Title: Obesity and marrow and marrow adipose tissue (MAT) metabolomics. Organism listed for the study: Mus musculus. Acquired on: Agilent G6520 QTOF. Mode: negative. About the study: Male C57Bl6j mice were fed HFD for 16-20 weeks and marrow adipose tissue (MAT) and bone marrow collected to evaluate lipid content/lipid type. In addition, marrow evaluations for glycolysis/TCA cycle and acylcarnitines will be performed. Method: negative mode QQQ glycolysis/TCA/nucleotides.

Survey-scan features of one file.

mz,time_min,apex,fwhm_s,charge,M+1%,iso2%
444.979,2.64,7.9e2,12,-,-,-
365.035,2.65,8.8e2,10,-,-,-
316.069,2.67,1.0e3,10,-,-,-
276.056,2.67,1.0e3,24,-,-,-
329.929,2.67,8.5e2,9,-,-,-
211.934,2.68,1.0e3,23,-,-,-
330.979,2.70,1.6e3,13,-,-,-
365.034,2.70,9.4e2,54,-,-,-
259.927,2.70,8.2e2,8,-,-,-
311.174,2.72,1.4e3,17,-,-,-
461.270,2.72,1.2e3,20,-,-,-
587.351,2.72,8.4e2,36,-,-,-
389.017,2.72,7.6e2,14,-,-,-
111.002,2.73,1.0e3,21,-,-,-
329.097,2.75,1.0e3,14,-,-,-
388.138,2.75,7.6e2,9,-,-,-
180.992,2.77,1.3e3,44,-,-,-
119.023,2.77,1.1e3,15,-,-,-
173.961,2.77,7.6e2,10,-,-,-
330.975,2.78,1.6e3,9,-,-,-
329.927,2.78,8.3e2,39,-,-,-
250.982,2.80,9.7e2,26,-,-,-
481.186,2.83,1.2e3,9,-,-,-
253.221,2.85,1.1e3,30,-,-,-
250.039,2.85,1.0e3,7,-,-,-
673.175,2.87,1.1e3,8,1,47,-
307.198,2.88,8.4e2,8,-,-,-
470.255,2.90,8.1e2,24,-,-,-
259.924,2.92,9.3e2,22,-,-,-
209.067,2.93,1.0e3,20,-,-,-
119.021,2.93,9.5e2,35,-,-,-
269.251,2.93,8.6e2,22,-,-,-
337.902,2.97,8.1e2,52,-,-,-
281.251,3.00,1.5e3,45,-,-,-
273.887,3.02,8.9e2,15,-,-,-
341.037,3.02,7.8e2,18,-,-,-
317.090,3.03,1.4e3,37,-,-,-
329.094,3.05,1.1e3,7,-,-,-
316.067,3.07,1.4e3,35,-,-,-
311.914,3.07,1.2e3,67,-,-,-
